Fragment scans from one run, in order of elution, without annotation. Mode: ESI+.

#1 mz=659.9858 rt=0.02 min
341.1995 = 100% | 342.2064 = 29% | 339.1845 = 28% | 343.2104 = 25% | 355.1751 = 21% | 327.2177 = 15% | 340.1877 = 13% | 357.1927 = 12% | 356.1822 = 7% | 345.2155 = 6% | 353.1956 = 6% | 500.7925 = 6% | 344.1813 = 6% | 359.2130 = 5% | 510.8158 = 5%

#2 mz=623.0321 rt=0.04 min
623.0319 = 100% | 540.0038 = 80% | 477.9858 = 32% | 558.0154 = 27% | 393.9641 = 18% | 475.9901 = 18% | 455.9833 = 17% | 413.9717 = 12% | 331.9448 = 11% | 415.9655 = 10% | 541.0061 = 9% | 351.9520 = 7% | 289.9319 = 5% | 457.9799 = 5% | 290.9158 = 4% | 269.9246 = 4% | 291.9271 = 4% | 395.9611 = 3%

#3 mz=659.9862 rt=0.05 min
341.1997 = 100% | 342.2024 = 44% | 355.1815 = 30% | 343.2133 = 29% | 340.1847 = 25% | 339.1828 = 25% | 327.2248 = 19% | 357.1903 = 19% | 325.2007 = 15% | 355.2244 = 14% | 602.0291 = 14% | 356.1906 = 13% | 326.2025 = 9% | 344.2216 = 9% | 345.2357 = 8% | 358.2005 = 8% | 353.2047 = 6% | 622.0256 = 6%

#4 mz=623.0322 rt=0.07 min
623.0314 = 100% | 540.0040 = 81% | 477.9854 = 33% | 558.0151 = 27% | 393.9644 = 19% | 475.9893 = 17% | 455.9835 = 16% | 415.9681 = 11% | 413.9705 = 11% | 331.9445 = 9% | 541.0068 = 8% | 351.9522 = 7% | 457.9799 = 6% | 289.9319 = 5% | 269.9254 = 4% | 478.9825 = 4% | 333.9415 = 4% | 353.9485 = 4%

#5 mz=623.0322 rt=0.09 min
623.0318 = 100% | 540.0034 = 77% | 477.9851 = 31% | 558.0156 = 24% | 475.9894 = 16% | 393.9636 = 16% | 455.9828 = 14% | 415.9673 = 12% | 413.9713 = 11% | 541.0067 = 10% | 331.9442 = 9% | 351.9514 = 6% | 289.9323 = 6% | 457.9801 = 5% | 290.9167 = 4% | 353.9475 = 3% | 329.9481 = 3%

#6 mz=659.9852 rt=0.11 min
341.2016 = 100% | 339.1873 = 48% | 355.1815 = 28% | 342.2016 = 28% | 357.1958 = 18% | 343.2143 = 18% | 340.1892 = 13% | 327.2193 = 11% | 622.0230 = 10% | 359.2061 = 10% | 355.2161 = 9% | 343.1805 = 9% | 325.2054 = 7% | 454.8403 = 7% | 428.7582 = 7% | 328.2185 = 7% | 602.0235 = 6% | 324.8880 = 6%

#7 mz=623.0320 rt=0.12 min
623.0314 = 100% | 540.0042 = 84% | 477.9859 = 36% | 558.0147 = 30% | 393.9644 = 17% | 475.9897 = 17% | 455.9824 = 16% | 413.9716 = 12% | 415.9665 = 11% | 541.0056 = 10% | 331.9448 = 9% | 351.9518 = 7% | 289.9312 = 5% | 457.9807 = 5% | 478.9857 = 4% | 395.9612 = 4% | 353.9478 = 4%

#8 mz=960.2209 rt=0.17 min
644.0106 = 100% | 339.1846 = 71% | 341.1995 = 65% | 340.1896 = 19% | 645.0123 = 16% | 343.2151 = 12% | 342.2037 = 10% | 357.1955 = 8% | 158.9429 = 3%

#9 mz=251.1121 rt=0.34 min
251.1119 = 100% | 171.0120 = 17% | 147.0617 = 16% | 159.0140 = 13% | 161.0769 = 12% | 93.0420 = 11% | 187.0123 = 10% | 155.0167 = 10% | 175.0066 = 10% | 213.0287 = 9% | 195.0134 = 9% | 211.0136 = 9% | 200.9882 = 9% | 133.0744 = 9% | 151.0556 = 9% | 199.0143 = 8% | 94.9534 = 8% | 144.9416 = 8%

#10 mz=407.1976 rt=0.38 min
407.1992 = 100% | 405.1806 = 26% | 389.1826 = 8% | 391.1977 = 7% | 349.1514 = 5% | 347.1372 = 5% | 265.1269 = 4% | 149.0747 = 4% | 392.1989 = 4% | 279.1105 = 4% | 377.1463 = 4% | 387.1687 = 4% | 337.1554 = 3% | 363.1730 = 3% | 347.1801 = 3% | 249.1011 = 3% | 293.1270 = 3% | 189.0701 = 3%

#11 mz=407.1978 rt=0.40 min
407.1972 = 100% | 405.1821 = 27% | 265.1272 = 10% | 389.1851 = 9% | 391.1985 = 7% | 263.1165 = 6% | 349.1510 = 5% | 265.0958 = 5% | 347.1727 = 5% | 347.1375 = 5% | 281.1223 = 5% | 293.1268 = 5% | 391.1674 = 4% | 191.0467 = 4% | 361.1518 = 4% | 363.1732 = 4% | 109.0376 = 4% | 249.0922 = 4%

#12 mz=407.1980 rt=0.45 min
407.1977 = 100% | 405.1815 = 27% | 389.1903 = 11% | 305.1286 = 5% | 391.1665 = 5% | 391.2005 = 5% | 347.1421 = 5% | 263.1089 = 5% | 207.0819 = 5% | 275.1127 = 5% | 251.1148 = 4% | 111.0161 = 4% | 137.0762 = 4% | 145.0798 = 4% | 361.1913 = 4% | 235.0812 = 4% | 177.0686 = 3% | 249.0949 = 3%

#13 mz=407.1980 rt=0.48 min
407.1970 = 100% | 405.1826 = 37% | 389.1859 = 17% | 391.2003 = 7% | 349.1548 = 6% | 251.1107 = 6% | 305.1286 = 5% | 263.1140 = 5% | 179.0491 = 5% | 377.1540 = 4% | 347.1728 = 4% | 175.0543 = 4% | 163.0525 = 4% | 279.1083 = 4% | 377.1857 = 4% | 387.1736 = 4% | 391.1643 = 4% | 405.1377 = 3%

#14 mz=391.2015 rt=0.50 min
391.2020 = 100% | 389.1863 = 30% | 373.1880 = 13% | 263.1114 = 13% | 135.0575 = 6% | 189.0281 = 5% | 375.2104 = 5% | 375.1679 = 5% | 389.1467 = 5% | 177.0707 = 5% | 163.0565 = 5% | 251.1079 = 5% | 123.0911 = 4% | 157.0795 = 4% | 249.0952 = 4% | 175.0540 = 4% | 177.0354 = 4% | 187.0638 = 4%

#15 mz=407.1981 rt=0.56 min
407.1982 = 100% | 405.1831 = 36% | 389.1859 = 7% | 263.1111 = 6% | 347.1728 = 5% | 249.0955 = 5% | 307.1395 = 5% | 167.0476 = 5% | 345.1545 = 5% | 387.1690 = 5% | 305.1231 = 5% | 207.0822 = 4% | 349.1904 = 4% | 189.0747 = 4% | 347.1370 = 4% | 181.0663 = 4% | 277.1247 = 4% | 345.1945 = 4%

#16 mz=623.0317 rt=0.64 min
623.0320 = 100% | 540.0043 = 85% | 477.9858 = 34% | 558.0154 = 28% | 475.9899 = 19% | 393.9642 = 18% | 455.9824 = 17% | 413.9702 = 13% | 415.9666 = 12% | 331.9448 = 11% | 541.0058 = 8% | 351.9515 = 7% | 289.9319 = 7% | 457.9808 = 5% | 559.0176 = 4% | 395.9626 = 4% | 373.9565 = 4% | 290.9150 = 4%

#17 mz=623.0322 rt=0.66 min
623.0316 = 100% | 540.0038 = 76% | 477.9859 = 29% | 558.0157 = 24% | 475.9910 = 19% | 393.9639 = 19% | 455.9842 = 16% | 415.9670 = 11% | 413.9716 = 10% | 331.9455 = 9% | 541.0070 = 9% | 351.9518 = 8% | 289.9313 = 5% | 457.9783 = 5% | 329.9484 = 4% | 269.9246 = 4% | 353.9462 = 4% | 290.9159 = 4%

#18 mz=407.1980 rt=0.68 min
407.1971 = 100% | 405.1812 = 44% | 389.1822 = 8% | 307.1410 = 8% | 263.1110 = 7% | 377.1842 = 7% | 359.2088 = 6% | 223.0801 = 6% | 347.1735 = 6% | 345.1957 = 5% | 363.1675 = 5% | 347.1362 = 5% | 349.1570 = 5% | 391.2080 = 5% | 95.0227 = 4% | 361.1461 = 4% | 377.1449 = 4% | 135.0603 = 4%

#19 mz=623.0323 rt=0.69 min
623.0319 = 100% | 540.0046 = 84% | 477.9863 = 32% | 558.0157 = 27% | 393.9643 = 20% | 475.9900 = 18% | 455.9838 = 14% | 413.9713 = 12% | 331.9456 = 11% | 415.9660 = 10% | 541.0052 = 8% | 351.9527 = 8% | 289.9332 = 5% | 457.9783 = 5% | 353.9470 = 4% | 395.9601 = 4% | 373.9563 = 4% | 269.9247 = 4%

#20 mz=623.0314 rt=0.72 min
623.0317 = 100% | 540.0040 = 78% | 477.9854 = 31% | 558.0151 = 26% | 475.9907 = 17% | 455.9840 = 15% | 393.9644 = 15% | 415.9674 = 11% | 413.9718 = 9% | 541.0076 = 9% | 331.9459 = 8% | 351.9520 = 7% | 457.9810 = 5% | 289.9321 = 5% | 269.9241 = 4% | 395.9613 = 4% | 290.9166 = 4% | 478.9869 = 3%

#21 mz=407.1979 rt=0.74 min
407.1979 = 100% | 405.1807 = 39% | 359.2097 = 11% | 389.1867 = 10% | 189.0688 = 5% | 233.1006 = 5% | 387.1710 = 5% | 277.0909 = 4% | 391.2034 = 4% | 191.0561 = 4% | 347.1802 = 4% | 223.0804 = 4% | 375.1697 = 4% | 263.1064 = 4% | 363.1671 = 4% | 359.1732 = 4% | 249.1000 = 3% | 163.0517 = 3%

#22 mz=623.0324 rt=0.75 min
623.0320 = 100% | 540.0040 = 79% | 477.9865 = 31% | 558.0153 = 26% | 393.9649 = 17% | 475.9897 = 17% | 455.9835 = 14% | 415.9664 = 10% | 413.9717 = 10% | 331.9460 = 10% | 541.0068 = 9% | 351.9520 = 7% | 289.9334 = 4% | 457.9778 = 4% | 353.9483 = 4%

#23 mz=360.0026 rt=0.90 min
357.1945 = 100% | 105.0429 = 80% | 159.0967 = 80% | 358.1982 = 74% | 97.0355 = 71% | 133.0776 = 68% | 183.0988 = 58% | 135.0942 = 55% | 161.0744 = 53% | 253.1788 = 53% | 285.1368 = 46% | 93.0424 = 45% | 199.1334 = 44% | 147.0614 = 43% | 147.1022 = 43% | 161.1166 = 42% | 205.1066 = 42% | 199.0960 = 41%

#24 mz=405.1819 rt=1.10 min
405.1836 = 100% | 403.1707 = 26% | 359.2090 = 18% | 203.0497 = 16% | 389.1860 = 15% | 360.2140 = 13% | 249.0974 = 13% | 361.1953 = 12% | 387.1644 = 11% | 307.1429 = 11% | 375.1679 = 11% | 223.0752 = 10% | 275.1153 = 10% | 263.1111 = 10% | 259.1080 = 10% | 305.1211 = 9% | 343.1828 = 9% | 164.0612 = 8%

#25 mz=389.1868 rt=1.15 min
389.1868 = 100% | 371.1761 = 10% | 387.1704 = 9% | 289.1253 = 8% | 145.0810 = 7% | 261.0995 = 7% | 373.1885 = 6% | 119.0602 = 6% | 191.0489 = 5% | 333.1574 = 5% | 205.0670 = 5% | 331.1354 = 4% | 115.9338 = 4% | 191.0896 = 4% | 180.0524 = 4% | 233.0628 = 4% | 165.0723 = 4% | 123.0562 = 4%

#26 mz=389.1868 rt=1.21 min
389.1859 = 100% | 387.1676 = 16% | 331.1396 = 10% | 333.1553 = 10% | 373.1843 = 8% | 263.1115 = 8% | 371.1772 = 6% | 359.1745 = 6% | 283.0546 = 6% | 291.1226 = 6% | 91.0302 = 6% | 150.0065 = 6% | 347.1689 = 5% | 233.0997 = 5% | 313.1768 = 5% | 328.1874 = 5% | 135.0233 = 4% | 372.1902 = 4%

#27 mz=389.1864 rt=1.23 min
389.1871 = 100% | 387.1694 = 13% | 331.1391 = 8% | 347.1762 = 8% | 373.1974 = 8% | 135.0579 = 6% | 223.0381 = 6% | 341.1686 = 6% | 371.1820 = 6% | 270.9230 = 5% | 332.1443 = 5% | 207.0778 = 5% | 263.1160 = 5% | 238.0989 = 5% | 261.0958 = 5% | 137.0789 = 5% | 327.1451 = 4% | 165.0678 = 4%

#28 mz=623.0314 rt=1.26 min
623.0316 = 100% | 540.0043 = 80% | 477.9858 = 31% | 558.0149 = 26% | 393.9649 = 18% | 455.9830 = 17% | 475.9900 = 17% | 413.9710 = 12% | 415.9665 = 11% | 541.0060 = 8% | 331.9445 = 8% | 351.9513 = 7% | 289.9319 = 5% | 457.9777 = 5% | 373.9556 = 4% | 478.9859 = 4% | 291.9274 = 4% | 269.9258 = 4%

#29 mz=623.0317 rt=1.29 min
623.0319 = 100% | 540.0046 = 89% | 477.9860 = 34% | 558.0155 = 29% | 393.9633 = 19% | 475.9896 = 19% | 455.9833 = 18% | 415.9674 = 13% | 413.9707 = 13% | 331.9444 = 12% | 541.0079 = 11% | 351.9516 = 9% | 289.9324 = 7% | 457.9773 = 6% | 478.9856 = 5% | 333.9410 = 4% | 269.9238 = 4% | 290.9167 = 4%

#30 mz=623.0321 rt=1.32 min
623.0320 = 100% | 540.0043 = 82% | 477.9863 = 28% | 558.0156 = 26% | 393.9641 = 17% | 475.9901 = 16% | 455.9838 = 14% | 413.9707 = 13% | 415.9666 = 11% | 331.9447 = 9% | 541.0062 = 9% | 351.9527 = 6% | 289.9316 = 5% | 457.9786 = 5%

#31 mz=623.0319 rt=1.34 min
623.0317 = 100% | 540.0034 = 86% | 477.9852 = 28% | 558.0150 = 25% | 475.9892 = 18% | 393.9641 = 17% | 455.9831 = 15% | 415.9664 = 12% | 413.9709 = 12% | 541.0062 = 9% | 331.9440 = 9% | 351.9510 = 8% | 289.9312 = 5% | 457.9793 = 5% | 353.9465 = 4% | 291.9273 = 4%

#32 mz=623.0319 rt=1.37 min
623.0312 = 100% | 540.0042 = 74% | 477.9857 = 26% | 558.0153 = 24% | 475.9897 = 17% | 393.9639 = 16% | 455.9826 = 15% | 415.9664 = 11% | 413.9723 = 11% | 331.9443 = 9% | 541.0065 = 8% | 351.9507 = 6% | 457.9782 = 5% | 289.9337 = 5%

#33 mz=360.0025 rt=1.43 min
358.2026 = 100% | 357.1933 = 81% | 159.0972 = 70% | 299.1841 = 51% | 243.1232 = 48% | 145.0823 = 43% | 171.0945 = 42% | 107.0612 = 41% | 161.0747 = 40% | 245.0634 = 39% | 343.1840 = 38% | 131.0635 = 38% | 135.0997 = 32% | 119.0600 = 30% | 177.0502 = 30% | 281.1875 = 30% | 137.0762 = 30% | 171.0555 = 29%

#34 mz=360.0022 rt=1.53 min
358.1954 = 100% | 357.1927 = 93% | 225.1128 = 53% | 183.1005 = 50% | 197.1137 = 50% | 211.1345 = 49% | 213.1102 = 47% | 255.1949 = 47% | 131.0628 = 46% | 133.0796 = 45% | 301.2090 = 45% | 69.0383 = 40% | 119.0602 = 38% | 247.9220 = 38% | 173.0713 = 38% | 91.0293 = 37% | 159.0954 = 37% | 105.0426 = 36%

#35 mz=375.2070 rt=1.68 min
375.2071 = 100% | 373.1927 = 24% | 177.0702 = 15% | 277.1288 = 12% | 159.0965 = 9% | 281.1752 = 9% | 109.0778 = 8% | 333.1624 = 8% | 245.1015 = 7% | 119.0620 = 7% | 201.1101 = 7% | 268.9696 = 6% | 165.0699 = 6% | 133.0771 = 6% | 317.1617 = 5% | 308.1583 = 5% | 163.0502 = 5% | 95.0599 = 5%

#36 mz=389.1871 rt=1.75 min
389.1882 = 100% | 387.1681 = 28% | 373.1849 = 11% | 371.1745 = 9% | 137.0738 = 8% | 359.1732 = 8% | 235.1140 = 8% | 327.1920 = 7% | 263.1147 = 7% | 345.1846 = 7% | 163.0517 = 6% | 137.0356 = 6% | 151.0059 = 6% | 331.1792 = 5% | 145.0840 = 5% | 369.1527 = 5% | 270.9678 = 5% | 121.0385 = 5%

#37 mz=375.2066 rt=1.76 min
375.2061 = 100% | 373.1894 = 38% | 373.1581 = 14% | 177.0711 = 11% | 373.2272 = 9% | 159.0609 = 8% | 315.1843 = 8% | 193.0624 = 7% | 173.0779 = 7% | 201.1104 = 7% | 263.1652 = 7% | 235.1138 = 7% | 357.2013 = 7% | 299.1888 = 6% | 247.1208 = 6% | 163.0926 = 6% | 173.1038 = 6% | 157.0788 = 6%

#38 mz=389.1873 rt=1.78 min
389.1855 = 100% | 387.1732 = 14% | 387.2077 = 13% | 373.1898 = 12% | 347.1726 = 9% | 359.1834 = 9% | 187.0946 = 8% | 343.1782 = 7% | 345.1548 = 7% | 255.0866 = 7% | 251.0910 = 7% | 179.0529 = 6% | 345.1953 = 6% | 369.1538 = 6% | 261.1014 = 6% | 259.0807 = 5% | 233.1067 = 5% | 331.1822 = 5%

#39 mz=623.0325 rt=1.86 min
623.0322 = 100% | 540.0043 = 83% | 477.9860 = 31% | 558.0158 = 28% | 393.9644 = 20% | 475.9905 = 19% | 455.9839 = 17% | 413.9709 = 12% | 415.9672 = 11% | 331.9451 = 9% | 541.0069 = 9% | 289.9313 = 7% | 351.9528 = 7% | 457.9781 = 6% | 353.9464 = 4% | 290.9158 = 4% | 329.9492 = 4%

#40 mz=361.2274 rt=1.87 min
361.2263 = 100% | 359.2100 = 6% | 359.1750 = 6% | 119.0642 = 6% | 197.1172 = 5% | 159.0958 = 5% | 147.0964 = 4% | 177.0706 = 4% | 143.0636 = 4% | 173.1138 = 4% | 243.1235 = 4% | 163.0916 = 4% | 131.0633 = 4% | 145.0812 = 3% | 107.0597 = 3% | 149.0729 = 3% | 253.1848 = 3% | 147.0581 = 3%

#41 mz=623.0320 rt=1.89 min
623.0320 = 100% | 540.0043 = 89% | 477.9860 = 36% | 558.0151 = 28% | 475.9904 = 20% | 393.9645 = 18% | 455.9842 = 15% | 413.9712 = 12% | 415.9662 = 11% | 331.9448 = 10% | 541.0067 = 10% | 351.9515 = 8% | 289.9321 = 6% | 457.9788 = 5% | 373.9578 = 4% | 353.9474 = 4% | 478.9853 = 4% | 290.9159 = 4%

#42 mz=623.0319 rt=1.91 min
623.0319 = 100% | 540.0042 = 82% | 477.9855 = 32% | 558.0156 = 26% | 475.9910 = 18% | 393.9641 = 18% | 455.9827 = 16% | 413.9713 = 12% | 415.9673 = 11% | 331.9439 = 10% | 541.0069 = 10% | 351.9518 = 7% | 289.9315 = 6% | 457.9788 = 5% | 395.9607 = 4%

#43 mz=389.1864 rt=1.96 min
389.1855 = 100% | 387.1682 = 16% | 387.2071 = 12% | 207.0819 = 10% | 371.1780 = 8% | 100.9441 = 7% | 343.1818 = 7% | 347.1749 = 6% | 277.1297 = 6% | 145.0798 = 6% | 373.1521 = 6% | 359.1809 = 6% | 357.1617 = 6% | 251.0908 = 5% | 285.1676 = 5% | 331.1736 = 5% | 138.9643 = 5% | 234.0717 = 5%

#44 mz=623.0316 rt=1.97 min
623.0319 = 100% | 540.0039 = 82% | 477.9855 = 31% | 558.0153 = 26% | 475.9901 = 18% | 393.9637 = 17% | 455.9836 = 16% | 415.9659 = 12% | 413.9710 = 10% | 331.9456 = 10% | 541.0076 = 8% | 351.9523 = 7% | 289.9326 = 5% | 457.9802 = 4% | 559.0172 = 4% | 395.9630 = 4% | 329.9485 = 4% | 291.9282 = 4%

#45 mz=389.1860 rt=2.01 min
389.1874 = 100% | 387.1718 = 21% | 373.1895 = 12% | 371.1799 = 11% | 343.1758 = 11% | 273.1046 = 9% | 359.1790 = 8% | 229.0175 = 7% | 137.0769 = 7% | 147.0560 = 6% | 105.0438 = 5% | 263.1089 = 5% | 289.1337 = 4% | 307.1125 = 4% | 155.0645 = 4% | 281.1366 = 4%

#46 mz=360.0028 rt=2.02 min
357.1920 = 100% | 358.1984 = 95% | 159.0981 = 87% | 121.0763 = 74% | 169.0806 = 73% | 163.0927 = 64% | 171.0984 = 63% | 143.0663 = 61% | 299.1919 = 61% | 147.0961 = 56% | 145.0757 = 52% | 197.1152 = 52% | 95.0560 = 49% | 232.9084 = 49% | 233.0986 = 47% | 265.1672 = 46% | 256.9246 = 44% | 133.0803 = 41%

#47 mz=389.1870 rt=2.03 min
389.1875 = 100% | 387.1739 = 24% | 219.0871 = 10% | 371.1769 = 10% | 263.1122 = 9% | 177.0701 = 9% | 191.0865 = 9% | 359.1797 = 9% | 331.1420 = 8% | 137.0719 = 8% | 209.0621 = 8% | 148.9987 = 7% | 173.0300 = 7% | 341.1598 = 7% | 308.9835 = 6% | 361.1817 = 6% | 224.9239 = 6% | 161.1107 = 6%

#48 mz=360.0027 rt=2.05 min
357.1923 = 100% | 358.1983 = 98% | 233.1004 = 70% | 145.0796 = 58% | 281.1797 = 55% | 187.1299 = 50% | 133.0799 = 47% | 199.0908 = 47% | 197.1215 = 44% | 241.1463 = 43% | 173.0761 = 40% | 317.9900 = 37% | 131.0640 = 37% | 195.1005 = 36% | 135.0927 = 35% | 302.8818 = 35% | 183.0959 = 35% | 171.0996 = 35%

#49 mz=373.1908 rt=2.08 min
373.1913 = 100% | 371.1747 = 25% | 297.9799 = 24% | 249.1324 = 23% | 355.1785 = 21% | 247.1189 = 20% | 371.2031 = 17% | 247.9192 = 13% | 371.1427 = 12% | 353.9366 = 10% | 191.0845 = 9% | 195.0998 = 9% | 308.9810 = 9% | 356.1809 = 9% | 331.9439 = 8% | 359.1788 = 8% | 230.9409 = 8% | 233.0991 = 8%

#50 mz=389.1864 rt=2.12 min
389.1851 = 100% | 387.1689 = 19% | 359.1781 = 12% | 179.0852 = 8% | 189.0717 = 8% | 263.1142 = 7% | 230.9361 = 7% | 347.1714 = 7% | 373.1883 = 7% | 221.1000 = 7% | 327.1849 = 6% | 143.0612 = 6% | 233.1034 = 6% | 314.9255 = 6% | 177.0391 = 6% | 231.0919 = 6% | 173.1084 = 5% | 341.1658 = 5%

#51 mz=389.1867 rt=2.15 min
389.1859 = 100% | 371.1776 = 9% | 387.1762 = 8% | 289.1302 = 7% | 373.1851 = 7% | 109.0414 = 5% | 160.9950 = 5% | 343.1887 = 5% | 361.1841 = 5% | 205.0628 = 4% | 217.0668 = 4% | 266.9191 = 4% | 247.1139 = 4% | 177.0696 = 4% | 261.0970 = 4% | 232.9592 = 4% | 275.1431 = 4% | 188.0563 = 4%

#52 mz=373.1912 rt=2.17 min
373.1934 = 100% | 371.1744 = 22% | 355.1855 = 21% | 297.9769 = 20% | 371.2082 = 18% | 247.1114 = 15% | 276.9752 = 14% | 84.9306 = 13% | 247.9250 = 13% | 243.1211 = 10% | 145.0822 = 9% | 163.0925 = 8% | 163.0503 = 8% | 58.9300 = 8% | 186.9465 = 8% | 289.1247 = 8% | 245.9277 = 7% | 277.1270 = 7%

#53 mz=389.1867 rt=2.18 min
389.1868 = 100% | 387.1765 = 21% | 288.9713 = 8% | 373.1913 = 8% | 341.1632 = 8% | 247.1226 = 6% | 359.1826 = 6% | 297.0651 = 6% | 371.1844 = 6% | 330.9120 = 6% | 327.1809 = 6% | 261.0940 = 5% | 283.0774 = 5% | 347.1768 = 5% | 263.1142 = 5% | 203.0482 = 5% | 290.9127 = 5% | 116.9692 = 5%

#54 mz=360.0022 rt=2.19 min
357.1975 = 100% | 358.1981 = 67% | 341.1629 = 57% | 133.0810 = 52% | 253.1833 = 50% | 188.8986 = 44% | 143.0653 = 43% | 299.1888 = 41% | 166.9845 = 39% | 163.0908 = 39% | 343.1820 = 39% | 250.9273 = 38% | 109.0765 = 37% | 211.0540 = 37% | 357.1626 = 35% | 175.0117 = 35% | 117.0470 = 34% | 278.0609 = 34%

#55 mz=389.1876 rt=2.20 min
389.1870 = 100% | 387.1784 = 19% | 373.1924 = 16% | 371.1952 = 9% | 149.0026 = 9% | 261.1024 = 9% | 341.1671 = 8% | 359.1822 = 7% | 289.1273 = 6% | 331.1002 = 6% | 229.9135 = 6% | 293.0932 = 6% | 331.1531 = 6% | 275.1182 = 6% | 345.1593 = 6% | 338.9919 = 5% | 355.1902 = 5% | 360.9268 = 5%

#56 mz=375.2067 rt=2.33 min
375.2068 = 100% | 373.1890 = 45% | 317.1671 = 20% | 247.1165 = 10% | 289.1263 = 10% | 317.1290 = 10% | 157.0823 = 8% | 143.0627 = 8% | 357.1938 = 7% | 107.0599 = 7% | 359.2183 = 6% | 137.0723 = 6% | 121.0391 = 6% | 273.1040 = 6% | 171.0614 = 6% | 315.1833 = 6% | 109.0368 = 6% | 180.0804 = 6%

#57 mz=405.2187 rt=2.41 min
359.2102 = 100% | 405.2169 = 49% | 360.2159 = 16% | 403.1669 = 15% | 403.2081 = 14% | 343.1801 = 13% | 133.0773 = 9% | 139.0900 = 9% | 107.0622 = 9% | 161.0749 = 8% | 130.9769 = 8% | 307.1413 = 7% | 163.0948 = 7% | 387.1758 = 7% | 137.0696 = 6% | 187.0924 = 6% | 119.0636 = 6% | 359.1714 = 6%

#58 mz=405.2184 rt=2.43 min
359.2126 = 100% | 405.2205 = 43% | 360.2151 = 21% | 403.1603 = 11% | 97.0372 = 9% | 145.0790 = 9% | 403.2047 = 8% | 163.0915 = 8% | 135.0566 = 8% | 109.0746 = 8% | 387.1797 = 8% | 107.0589 = 7% | 357.1956 = 7% | 261.0967 = 7% | 139.0879 = 7% | 93.0412 = 6% | 361.1958 = 6% | 175.0941 = 5%

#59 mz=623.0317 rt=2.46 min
623.0316 = 100% | 540.0042 = 75% | 477.9853 = 28% | 558.0153 = 25% | 393.9640 = 19% | 475.9915 = 16% | 455.9848 = 14% | 413.9711 = 11% | 415.9672 = 9% | 331.9445 = 9% | 541.0072 = 8% | 351.9505 = 6% | 289.9316 = 6% | 457.9803 = 5% | 291.9277 = 3% | 290.9162 = 3%

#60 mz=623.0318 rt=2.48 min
623.0321 = 100% | 540.0043 = 86% | 477.9855 = 33% | 558.0156 = 27% | 393.9647 = 19% | 475.9910 = 19% | 455.9843 = 15% | 413.9721 = 14% | 415.9675 = 11% | 331.9451 = 10% | 541.0060 = 10% | 351.9523 = 8% | 289.9321 = 7% | 457.9791 = 6% | 269.9261 = 4%

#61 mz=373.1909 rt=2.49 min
373.1896 = 100% | 315.1466 = 92% | 247.1192 = 28% | 371.1737 = 20% | 316.1504 = 19% | 189.0703 = 13% | 149.0373 = 9% | 297.9773 = 7% | 247.9185 = 7% | 145.0806 = 7% | 191.0873 = 7% | 243.9242 = 7% | 307.9349 = 6% | 332.9260 = 6% | 131.0594 = 5% | 95.0592 = 5% | 329.2094 = 5% | 371.2169 = 5%

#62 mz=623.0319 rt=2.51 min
623.0319 = 100% | 540.0044 = 88% | 477.9859 = 32% | 558.0164 = 28% | 475.9900 = 19% | 393.9637 = 19% | 455.9834 = 16% | 413.9709 = 12% | 415.9661 = 11% | 331.9446 = 11% | 541.0082 = 10% | 351.9515 = 8% | 289.9314 = 7% | 457.9806 = 5% | 290.9168 = 4% | 478.9864 = 4% | 395.9615 = 4% | 311.9374 = 4%

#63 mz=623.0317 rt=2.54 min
623.0313 = 100% | 540.0043 = 77% | 477.9866 = 32% | 558.0148 = 25% | 475.9900 = 17% | 393.9639 = 16% | 455.9815 = 15% | 541.0079 = 10% | 415.9671 = 10% | 331.9435 = 9% | 413.9707 = 9% | 351.9528 = 6% | 289.9308 = 6% | 457.9785 = 4% | 478.9875 = 4%

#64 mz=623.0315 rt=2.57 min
623.0319 = 100% | 540.0040 = 84% | 477.9854 = 31% | 558.0153 = 28% | 393.9638 = 18% | 475.9905 = 17% | 455.9832 = 16% | 413.9720 = 12% | 415.9674 = 11% | 331.9443 = 10% | 541.0060 = 9% | 351.9511 = 8% | 289.9320 = 6% | 457.9794 = 5% | 291.9279 = 4% | 269.9248 = 4% | 290.9166 = 4% | 395.9597 = 4%

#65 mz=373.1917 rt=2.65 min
373.1899 = 100% | 247.1156 = 30% | 315.1466 = 30% | 189.0717 = 14% | 247.9202 = 10% | 311.9357 = 9% | 316.1492 = 8% | 353.9443 = 6% | 371.1743 = 6% | 248.1220 = 6% | 100.9441 = 6% | 164.0600 = 6% | 355.9418 = 5% | 111.0547 = 5% | 316.9369 = 5% | 229.9043 = 5% | 269.9249 = 5% | 149.0351 = 4%

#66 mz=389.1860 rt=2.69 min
389.1862 = 100% | 387.1685 = 25% | 359.1807 = 9% | 137.0749 = 8% | 331.1400 = 8% | 387.2094 = 8% | 167.9804 = 7% | 373.1964 = 7% | 235.0766 = 6% | 347.1724 = 6% | 313.9263 = 6% | 371.1794 = 6% | 331.1804 = 5% | 343.1739 = 5% | 297.9825 = 5% | 345.1919 = 5% | 177.0718 = 5% | 273.1365 = 5%

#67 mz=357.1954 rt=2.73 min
357.1969 = 100% | 355.1833 = 29% | 339.1888 = 23% | 157.0800 = 18% | 119.0640 = 10% | 193.0694 = 9% | 159.0966 = 9% | 197.1142 = 8% | 171.0947 = 7% | 253.1834 = 7% | 175.0440 = 7% | 95.0223 = 7% | 131.0643 = 7% | 173.0776 = 7% | 295.1816 = 7% | 225.1314 = 7% | 217.1076 = 7% | 97.0015 = 6%

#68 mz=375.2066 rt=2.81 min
375.2064 = 100% | 373.1899 = 29% | 275.1130 = 6% | 357.1990 = 5% | 315.1449 = 4% | 355.1759 = 4% | 209.1174 = 3% | 235.1196 = 3% | 165.0690 = 3% | 233.1021 = 3% | 177.0685 = 3% | 148.9919 = 3% | 173.0787 = 2% | 119.0609 = 2% | 121.0406 = 2% | 121.0782 = 2% | 109.0753 = 2% | 247.1207 = 2%

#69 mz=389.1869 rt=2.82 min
389.1863 = 100% | 387.1721 = 24% | 387.2051 = 11% | 263.1087 = 9% | 261.0941 = 9% | 373.1886 = 8% | 343.1795 = 8% | 331.1758 = 7% | 359.1778 = 6% | 147.0612 = 6% | 245.1515 = 6% | 355.1819 = 5% | 135.0938 = 5% | 311.1897 = 5% | 291.1142 = 5% | 371.1733 = 5% | 291.1512 = 5% | 207.0419 = 4%

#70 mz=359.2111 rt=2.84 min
359.2106 = 100% | 357.1950 = 33% | 159.0952 = 11% | 341.2021 = 10% | 145.0790 = 10% | 357.1574 = 7% | 187.0924 = 6% | 199.0903 = 6% | 143.0623 = 6% | 151.0525 = 6% | 171.0982 = 5% | 199.1318 = 5% | 331.1864 = 5% | 164.0952 = 5% | 130.0554 = 5% | 157.0795 = 5% | 211.1335 = 5% | 93.0415 = 5%

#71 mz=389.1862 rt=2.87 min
389.1873 = 100% | 387.1699 = 26% | 387.2091 = 14% | 233.1010 = 10% | 225.0650 = 9% | 261.0958 = 9% | 345.1975 = 9% | 359.1713 = 9% | 371.1726 = 8% | 289.1301 = 7% | 273.1403 = 7% | 149.0339 = 7% | 373.1861 = 7% | 161.0744 = 6% | 288.9847 = 6% | 189.0641 = 6% | 207.0926 = 6% | 341.1625 = 6%

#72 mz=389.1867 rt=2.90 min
389.1869 = 100% | 387.1718 = 34% | 373.2011 = 13% | 343.1773 = 12% | 137.0749 = 10% | 151.0512 = 9% | 205.0666 = 8% | 359.1798 = 7% | 149.0028 = 7% | 271.1286 = 7% | 173.0750 = 7% | 245.0749 = 7% | 263.1123 = 7% | 371.1753 = 7% | 345.2019 = 7% | 291.1222 = 6% | 109.0423 = 6% | 299.1520 = 5%

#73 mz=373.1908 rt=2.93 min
373.1905 = 100% | 371.1721 = 21% | 357.1932 = 8% | 245.1003 = 7% | 353.9499 = 7% | 145.0787 = 6% | 145.0417 = 6% | 247.1133 = 5% | 100.9438 = 5% | 275.1483 = 5% | 311.9330 = 5% | 229.9041 = 5% | 343.1841 = 5% | 159.0591 = 5% | 355.9469 = 5% | 313.9378 = 5% | 331.9466 = 4% | 270.9666 = 4%

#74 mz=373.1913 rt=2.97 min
373.1913 = 100% | 371.1755 = 20% | 247.9257 = 10% | 245.1007 = 8% | 163.0523 = 7% | 247.1180 = 7% | 177.0683 = 6% | 297.9767 = 6% | 205.0667 = 6% | 105.0433 = 5% | 243.9306 = 5% | 355.9425 = 5% | 119.0612 = 5% | 107.0564 = 5% | 153.0512 = 5% | 125.9673 = 5% | 357.1915 = 5% | 317.1680 = 5%

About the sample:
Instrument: maXis
This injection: extract: dichloromethane-methanol (1:1); run type: standard; method: C18 reverse phase, ESI positive, maXis
Study: Sarcophyton coral samples from Palau
MassIVE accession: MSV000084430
